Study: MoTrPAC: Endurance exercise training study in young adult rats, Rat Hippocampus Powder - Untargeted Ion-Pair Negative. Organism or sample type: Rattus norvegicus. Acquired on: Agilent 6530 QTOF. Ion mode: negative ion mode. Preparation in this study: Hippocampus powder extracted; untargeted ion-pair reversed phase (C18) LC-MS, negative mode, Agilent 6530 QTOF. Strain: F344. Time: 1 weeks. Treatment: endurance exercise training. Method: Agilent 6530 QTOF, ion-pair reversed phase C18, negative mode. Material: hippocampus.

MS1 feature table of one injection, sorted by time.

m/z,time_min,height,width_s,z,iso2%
234.976,2.63,9.7e2,17,-,-
598.961,2.63,8.6e2,7,-,-
690.914,2.65,9.4e2,13,-,-
644.992,2.65,8.7e2,14,-,-
474.968,2.66,1.6e3,19,-,-
516.956,2.66,1.0e3,7,-,-
534.920,2.68,1.0e3,10,-,-
216.854,2.83,2.2e3,22,-,-
982.008,2.83,2.2e3,20,-,-
982.995,2.85,1.4e3,28,-,-
129.061,3.01,1.1e3,11,-,-
99.926,3.08,1.2e3,20,-,-
130.945,3.11,1.4e3,21,-,-
498.983,3.16,9.2e2,27,-,-
576.935,3.20,8.6e2,14,-,-
456.994,3.23,1.1e3,6,-,-
558.964,3.23,8.6e2,25,-,-
516.956,3.25,1.1e3,27,-,-
580.985,3.26,1.1e3,16,-,-
381.009,3.26,1.0e3,18,-,-
966.000,3.28,8.9e2,39,-,-
422.999,3.28,8.8e2,22,-,-
505.000,3.31,1.0e3,11,-,-
598.957,3.31,9.5e2,25,-,-
102.976,3.31,8.6e2,17,-,-
574.955,3.33,8.7e2,6,-,-
538.999,3.33,8.5e2,16,-,-
429.948,3.35,9.4e2,5,-,-
529.923,3.35,8.5e2,26,-,-
234.976,3.38,9.9e2,15,-,-
217.003,3.46,1.7e3,20,-,-
159.940,3.46,1.0e3,35,-,-
118.925,3.51,1.1e3,4,-,-
1079.943,3.55,1.2e3,26,-,-
522.063,3.58,1.2e3,6,-,-
500.082,3.60,9.3e2,6,-,-
478.096,3.63,9.8e2,6,-,-
366.999,3.65,2.9e3,20,1,21
181.977,3.65,1.7e3,16,-,-
243.977,3.65,1.4e3,8,-,-
98.025,3.66,1.2e3,18,-,-
351.014,3.68,8.7e2,18,-,-
228.961,3.71,9.6e2,12,-,-
227.961,3.73,3.5e3,20,-,-
100.934,3.73,2.9e3,20,-,-
1067.050,3.73,1.2e3,9,-,-
185.970,3.73,9.3e2,19,-,-
128.036,3.75,3.6e3,8,-,-
349.019,3.75,1.5e3,16,-,-
202.983,3.75,1.4e3,17,-,-
478.099,3.75,1.3e3,15,-,-
293.100,3.75,1.2e3,9,-,-
133.924,3.75,1.2e3,13,-,-
267.074,3.75,9.4e2,14,-,-
414.127,3.76,3.3e3,16,1,-
130.930,3.76,1.2e3,11,-,-
97.932,3.76,9.8e2,6,-,-
1041.040,3.76,9.1e2,37,-,-
332.049,3.78,1.2e3,16,-,-
185.973,3.78,1.1e3,13,-,-
184.973,3.81,3.1e3,19,-,-
346.013,3.81,1.0e3,19,-,-
516.048,3.81,9.7e2,18,-,-
165.961,3.83,1.2e3,17,-,-
117.929,3.83,1.1e3,7,-,-
353.028,3.85,1.4e3,31,-,-
315.082,3.86,2.1e3,29,-,-
678.064,3.94,1.2e3,27,-,-
337.063,3.94,1.2e3,16,-,-
534.020,3.94,9.2e2,12,-,-
700.043,3.96,1.3e3,12,-,-
522.061,3.96,9.9e2,15,-,-
718.019,3.96,9.6e2,10,-,-
907.028,3.96,9.4e2,8,1,85
723.027,3.96,9.0e2,13,-,-
515.045,3.98,1.5e3,13,-,-
538.031,3.98,9.3e2,10,-,-
346.011,3.99,1.2e3,10,-,-
722.027,4.01,1.2e3,10,-,-
707.062,4.01,1.0e3,11,-,-
1116.008,4.03,9.4e2,9,1,53
957.973,4.08,8.6e2,18,-,-
158.939,4.11,3.4e3,10,-,-
102.976,4.11,1.1e3,12,-,-
199.852,4.13,1.6e3,8,-,-
216.855,4.14,1.2e3,13,-,-
317.980,4.23,9.4e2,15,-,-
132.031,4.26,4.0e3,19,-,-
320.989,4.26,1.6e3,8,-,-
472.998,4.26,1.5e3,5,-,-
113.927,4.26,1.2e3,5,-,-
133.924,4.28,1.2e3,10,-,-
125.966,4.29,3.2e3,8,-,-
100.934,4.29,3.1e3,9,-,-
436.052,4.29,2.8e3,12,1,-
144.976,4.29,9.5e2,9,-,-
318.986,4.31,1.3e3,11,-,-
442.068,4.31,1.2e3,9,-,-
622.001,4.31,1.1e3,11,-,-
458.034,4.31,9.9e2,9,-,-
